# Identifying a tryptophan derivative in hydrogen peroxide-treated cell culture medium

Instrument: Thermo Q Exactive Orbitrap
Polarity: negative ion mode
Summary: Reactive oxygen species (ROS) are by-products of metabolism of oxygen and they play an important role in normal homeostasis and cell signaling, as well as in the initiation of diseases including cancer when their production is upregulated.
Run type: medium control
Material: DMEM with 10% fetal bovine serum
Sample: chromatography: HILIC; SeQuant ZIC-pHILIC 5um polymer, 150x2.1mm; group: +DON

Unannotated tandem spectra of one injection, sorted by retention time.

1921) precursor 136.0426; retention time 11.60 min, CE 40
{56.972, 4}
{74.023, 20}
{91.049, 100}
{118.032, 5}
{119.016, 29}
{136.043, 30}

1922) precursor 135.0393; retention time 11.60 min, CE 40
{61.281, 41}
{69.837, 44}
{90.046, 94}
{91.049, 100}
{92.505, 40}
{94.750, 45}
{103.199, 42}
{118.013, 60}

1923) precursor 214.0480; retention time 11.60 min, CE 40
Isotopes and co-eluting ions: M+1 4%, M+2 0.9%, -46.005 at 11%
{78.958, 100}
{86.962, 13}
{140.011, 52}
{152.995, 13}
{194.179, 13}
{214.048, 76}

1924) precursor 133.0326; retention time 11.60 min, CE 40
{55.567, 24}
{56.567, 25}
{62.623, 23}
{64.862, 23}
{65.323, 21}
{69.401, 21}
{77.242, 26}
{89.043, 100}
{100.561, 28}
{115.443, 29}
{116.007, 30}
{133.032, 27}

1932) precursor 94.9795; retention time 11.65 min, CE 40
{76.969, 100}
{94.980, 53}

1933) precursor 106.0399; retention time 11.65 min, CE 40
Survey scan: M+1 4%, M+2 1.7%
{51.956, 44}
{60.933, 48}
{74.944, 45}
{106.040, 100}

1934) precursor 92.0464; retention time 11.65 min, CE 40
{65.013, 74}
{69.838, 100}
{81.930, 73}

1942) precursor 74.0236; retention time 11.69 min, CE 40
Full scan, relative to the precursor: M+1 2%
{52.585, 98}
{54.265, 89}
{74.024, 100}

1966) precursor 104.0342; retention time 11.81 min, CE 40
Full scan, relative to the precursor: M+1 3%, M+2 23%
{72.008, 51}
{74.024, 100}
{79.912, 5}
{104.034, 26}

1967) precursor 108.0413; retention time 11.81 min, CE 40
{66.976, 10}
{72.001, 11}
{75.012, 56}
{77.027, 100}
{108.041, 27}

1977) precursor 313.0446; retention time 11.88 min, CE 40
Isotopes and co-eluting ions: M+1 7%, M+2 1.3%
{58.981, 17}
{204.932, 19}
{217.146, 100}
{217.172, 31}
{279.347, 22}

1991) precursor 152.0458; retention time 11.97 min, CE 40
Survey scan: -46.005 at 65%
{60.044, 21}
{89.042, 34}
{105.037, 11}
{107.052, 18}
{134.035, 100}
{152.046, 19}

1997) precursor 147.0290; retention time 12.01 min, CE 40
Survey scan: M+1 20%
{50.017, 51}
{85.028, 80}
{101.023, 79}
{129.019, 100}

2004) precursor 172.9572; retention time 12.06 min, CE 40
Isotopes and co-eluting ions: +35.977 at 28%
{76.969, 6}
{132.071, 5}
{154.946, 100}
{172.957, 18}

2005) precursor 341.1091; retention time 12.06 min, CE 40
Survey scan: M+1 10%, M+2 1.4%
{73.885, 12}
{76.090, 10}
{157.136, 15}
{216.745, 100}
{226.271, 16}

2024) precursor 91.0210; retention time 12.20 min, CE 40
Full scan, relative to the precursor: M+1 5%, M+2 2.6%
{59.966, 28}
{61.940, 9}
{74.990, 100}
{75.961, 13}
{91.021, 16}

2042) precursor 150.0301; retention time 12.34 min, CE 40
{60.044, 31}
{63.947, 28}
{95.010, 30}
{105.037, 100}
{133.892, 34}
{143.067, 26}

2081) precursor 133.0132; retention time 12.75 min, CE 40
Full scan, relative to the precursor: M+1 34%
{71.013, 69}
{80.168, 16}
{101.222, 15}
{115.002, 100}
{128.253, 17}

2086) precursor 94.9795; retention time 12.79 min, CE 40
{50.135, 9}
{57.397, 10}
{74.865, 10}
{78.958, 100}
{78.966, 23}
{83.617, 11}
{88.842, 9}

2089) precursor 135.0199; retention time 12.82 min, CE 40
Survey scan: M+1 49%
{62.060, 9}
{72.016, 26}
{73.019, 38}
{101.038, 10}
{117.009, 100}
{135.020, 23}

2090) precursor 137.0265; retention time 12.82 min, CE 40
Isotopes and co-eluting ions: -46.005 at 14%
{61.020, 3}
{72.917, 4}
{74.023, 77}
{74.999, 16}
{92.033, 8}
{94.918, 3}
{119.016, 100}
{137.027, 31}

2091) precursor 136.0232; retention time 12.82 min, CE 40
{73.019, 45}
{74.023, 23}
{118.012, 100}
{136.023, 23}

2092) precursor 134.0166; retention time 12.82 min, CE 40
{72.016, 62}
{116.006, 100}
{125.841, 17}
{134.017, 23}

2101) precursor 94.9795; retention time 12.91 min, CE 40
{51.308, 1}
{59.767, 2}
{63.317, 2}
{69.837, 2}
{76.969, 100}
{80.759, 1}
{88.198, 2}
{94.979, 47}

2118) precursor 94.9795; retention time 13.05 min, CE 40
{78.958, 100}
{79.956, 5}
{83.944, 2}

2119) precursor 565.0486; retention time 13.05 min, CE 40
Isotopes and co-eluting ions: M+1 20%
{78.958, 52}
{187.004, 28}
{221.017, 100}
{278.232, 29}
{326.040, 44}
{522.790, 30}

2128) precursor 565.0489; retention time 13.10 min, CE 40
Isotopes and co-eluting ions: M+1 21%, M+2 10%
{55.994, 7}
{78.958, 47}
{96.968, 13}
{186.992, 7}
{214.941, 100}
{323.028, 26}
{335.156, 7}
{341.160, 7}
{461.794, 7}
{503.082, 6}
{565.047, 53}

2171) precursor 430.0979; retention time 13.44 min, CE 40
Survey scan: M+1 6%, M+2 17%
{101.889, 14}
{140.180, 14}
{197.246, 13}
{215.762, 47}
{215.788, 100}
{226.273, 13}

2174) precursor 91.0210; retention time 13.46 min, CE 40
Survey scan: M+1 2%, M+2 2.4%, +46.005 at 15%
{59.966, 21}
{72.896, 8}
{74.990, 100}
{85.875, 8}

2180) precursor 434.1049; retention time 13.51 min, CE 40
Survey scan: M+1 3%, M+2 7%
{55.567, 10}
{69.269, 11}
{215.739, 100}
{215.763, 20}
{260.456, 12}

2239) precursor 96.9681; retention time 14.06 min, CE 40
{72.791, 4}
{72.795, 6}
{78.958, 100}
{79.956, 53}

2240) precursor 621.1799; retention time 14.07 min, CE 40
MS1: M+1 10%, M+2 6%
{52.070, 7}
{55.696, 6}
{69.102, 6}
{86.473, 5}
{163.733, 6}
{214.743, 100}

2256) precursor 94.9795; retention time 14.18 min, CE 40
{54.734, 2}
{56.651, 2}
{62.019, 2}
{62.678, 2}
{76.969, 100}
{87.256, 2}
{91.153, 2}
{94.979, 46}

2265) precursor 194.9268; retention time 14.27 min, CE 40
{82.300, 8}
{96.959, 100}
{97.526, 7}
{100.566, 9}
{115.447, 8}
{124.567, 8}
{152.865, 7}

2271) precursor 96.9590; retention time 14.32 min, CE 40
{62.899, 1}
{78.958, 19}
{79.956, 15}
{96.959, 100}

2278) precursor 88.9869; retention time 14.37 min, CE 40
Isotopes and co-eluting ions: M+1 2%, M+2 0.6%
{51.760, 100}
{54.094, 89}
{55.234, 98}
{60.992, 87}
{62.857, 99}
{71.979, 89}

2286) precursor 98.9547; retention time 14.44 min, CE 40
{54.801, 4}
{57.702, 5}
{78.294, 6}
{81.952, 16}
{98.955, 100}

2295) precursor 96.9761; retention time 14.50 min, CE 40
{72.789, 10}
{72.794, 16}
{78.958, 10}
{79.956, 100}

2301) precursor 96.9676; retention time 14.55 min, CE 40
{77.881, 4}
{78.958, 15}
{79.956, 100}

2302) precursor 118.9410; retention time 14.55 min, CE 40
{51.994, 11}
{55.582, 11}
{95.951, 64}
{99.570, 12}
{115.250, 12}
{118.941, 100}
